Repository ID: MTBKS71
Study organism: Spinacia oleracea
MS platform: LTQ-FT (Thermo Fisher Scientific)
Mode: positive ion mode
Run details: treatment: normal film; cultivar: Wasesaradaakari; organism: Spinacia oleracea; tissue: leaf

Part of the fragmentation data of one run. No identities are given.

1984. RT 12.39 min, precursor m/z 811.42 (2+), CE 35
666.09:25 667.04:5 679.83:41 680.46:42 722.63:20 727.67:7 736.54:100 737.54:18 788.07:17 793.11:8 994.36:5 1065.36:10 1066.38:6 1164.44:20 1165.47:14 1166.51:5 1221.49:10 1222.50:9

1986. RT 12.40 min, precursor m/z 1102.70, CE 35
339.08:11 485.25:15 486.28:18 514.27:5 607.13:8 608.30:4 647.26:18 648.27:27 665.24:69 666.29:100 746.32:6 816.63:4 858.43:4 874.28:4 892.60:4 971.57:5 1044.40:25 1084.58:30

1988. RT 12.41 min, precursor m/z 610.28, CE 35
174.19:3 195.17:18 224.24:3 236.25:12 336.27:3 365.23:14 366.27:5 368.17:11 369.21:2 397.22:100 398.21:25 434.20:3 436.14:13 448.14:95 449.25:23 577.20:23 578.28:9 592.24:3

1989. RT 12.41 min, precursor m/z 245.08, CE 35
96.93:1 113.07:100 221.33:2 227.14:1 235.84:1

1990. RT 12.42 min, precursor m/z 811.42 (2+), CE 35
666.06:21 666.94:5 679.76:34 680.41:44 722.65:16 723.49:5 728.02:6 736.60:100 737.41:19 788.10:15 793.59:10 1065.36:9 1066.50:6 1164.46:20 1165.49:15 1166.53:4 1221.53:10 1222.49:10

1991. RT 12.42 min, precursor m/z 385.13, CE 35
134.15:48 136.10:78 232.06:7 250.07:100

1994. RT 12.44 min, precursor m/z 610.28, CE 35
174.20:4 195.10:18 224.12:4 236.16:10 348.22:2 365.22:13 366.27:5 368.18:12 397.19:98 398.19:24 434.17:4 436.20:11 448.21:100 449.18:23 560.27:2 577.20:26 578.22:9 592.24:2

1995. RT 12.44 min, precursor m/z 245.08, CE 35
113.18:100 116.19:1 165.21:1 221.24:13 227.07:2 235.62:4

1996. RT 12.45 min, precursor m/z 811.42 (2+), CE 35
666.07:21 680.00:60 680.96:13 722.61:18 723.49:4 728.05:6 736.58:100 737.45:13 788.02:15 793.15:7 994.40:5 1065.43:8 1066.45:5 1164.50:17 1165.49:12 1166.43:5 1221.49:10 1222.53:5

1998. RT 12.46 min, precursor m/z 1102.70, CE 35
339.27:6 485.31:14 486.20:13 487.28:5 514.10:4 599.14:4 607.27:8 608.25:9 647.17:14 648.33:23 665.25:52 666.31:100 744.99:4 860.47:4 892.34:4 893.15:7 1044.33:27 1084.58:29

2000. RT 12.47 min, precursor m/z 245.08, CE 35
113.07:100 116.18:2 165.08:2 202.03:1 215.92:1 220.18:1 221.10:11 221.83:3 226.24:2 227.13:2 235.60:3

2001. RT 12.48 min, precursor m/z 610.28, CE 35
174.12:3 195.13:16 224.17:3 236.19:9 365.22:12 366.26:6 368.18:12 369.23:3 397.22:98 398.26:27 434.27:3 436.08:13 437.23:3 448.19:100 449.22:27 577.21:22 578.22:10 592.26:3

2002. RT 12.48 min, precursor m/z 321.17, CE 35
130.04:6 132.19:46 156.15:1 172.04:10 190.14:100 303.07:4

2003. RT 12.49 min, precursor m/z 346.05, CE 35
135.05:2 152.09:100

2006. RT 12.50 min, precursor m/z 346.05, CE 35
135.15:2 152.13:100

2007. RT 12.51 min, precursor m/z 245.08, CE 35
113.06:100 116.20:1 216.11:1 221.17:3 227.09:2

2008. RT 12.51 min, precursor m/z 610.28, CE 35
174.21:4 192.18:3 195.12:17 224.21:3 236.14:10 336.12:3 365.24:14 366.26:4 368.20:11 397.23:100 398.23:23 434.15:3 436.10:14 448.20:98 449.22:21 577.22:25 578.20:8 592.22:3

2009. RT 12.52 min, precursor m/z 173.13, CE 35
77.14:11 80.25:6 89.17:7 114.01:8 116.38:9 129.36:11 130.28:18 131.00:32 132.10:99 141.19:24 143.10:6 145.08:73 149.13:9 155.16:100 156.17:28 157.09:6 158.66:7 164.68:10

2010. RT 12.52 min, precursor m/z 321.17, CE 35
130.10:6 132.12:49 172.08:7 190.08:100 303.03:3 312.48:2

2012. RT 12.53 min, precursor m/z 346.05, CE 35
135.18:2 152.09:100

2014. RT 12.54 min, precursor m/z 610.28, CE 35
174.11:4 195.09:17 236.20:9 365.21:14 366.20:6 368.18:12 380.32:3 397.15:94 398.17:30 434.18:3 436.06:14 437.15:3 448.19:100 449.19:30 577.22:19 578.23:11 591.34:3 592.25:3

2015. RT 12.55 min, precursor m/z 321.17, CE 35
130.06:6 132.15:43 156.15:1 172.11:6 190.06:100 213.32:2 302.49:2 303.18:3 312.05:1

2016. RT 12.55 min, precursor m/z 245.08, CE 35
113.06:100 116.26:3 216.06:2 226.12:1 227.04:3 235.47:1 239.42:1

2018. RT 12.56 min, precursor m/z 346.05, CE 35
135.04:2 152.10:100

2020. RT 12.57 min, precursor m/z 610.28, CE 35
174.09:4 195.10:18 224.14:3 236.17:11 365.24:12 366.32:4 368.14:10 369.30:2 380.27:2 397.22:97 398.25:26 434.19:3 436.07:14 437.18:3 448.16:100 449.20:22 577.23:25 578.31:8

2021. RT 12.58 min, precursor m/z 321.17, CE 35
130.19:7 132.12:51 149.07:1 172.12:10 190.08:100 200.70:1 259.22:1 260.93:1 291.43:1 302.12:3 303.00:5 311.87:1

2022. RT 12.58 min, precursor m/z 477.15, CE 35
152.09:34 226.12:25 230.37:4 244.27:19 248.20:4 249.08:8 274.20:6 325.28:6 328.18:5 339.15:10 343.21:5 344.12:9 346.04:100 348.34:7 441.37:9 458.20:49 459.23:14 464.21:9

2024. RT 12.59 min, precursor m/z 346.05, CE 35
135.19:2 152.06:100

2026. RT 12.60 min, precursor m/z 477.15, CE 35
204.01:12 226.24:85 227.21:11 230.87:12 244.23:100 245.11:13 248.34:28 248.99:22 276.24:19 339.08:27 346.12:98 381.77:10 386.53:12 412.66:12 436.66:14 458.27:89 459.34:17 467.34:12

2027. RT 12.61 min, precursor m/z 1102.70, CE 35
339.29:12 372.36:4 485.33:30 486.18:21 487.23:10 504.21:8 514.16:6 607.20:13 608.16:11 632.39:5 647.13:23 648.23:26 665.22:84 666.24:100 892.63:9 893.46:9 1044.25:29 1084.58:33
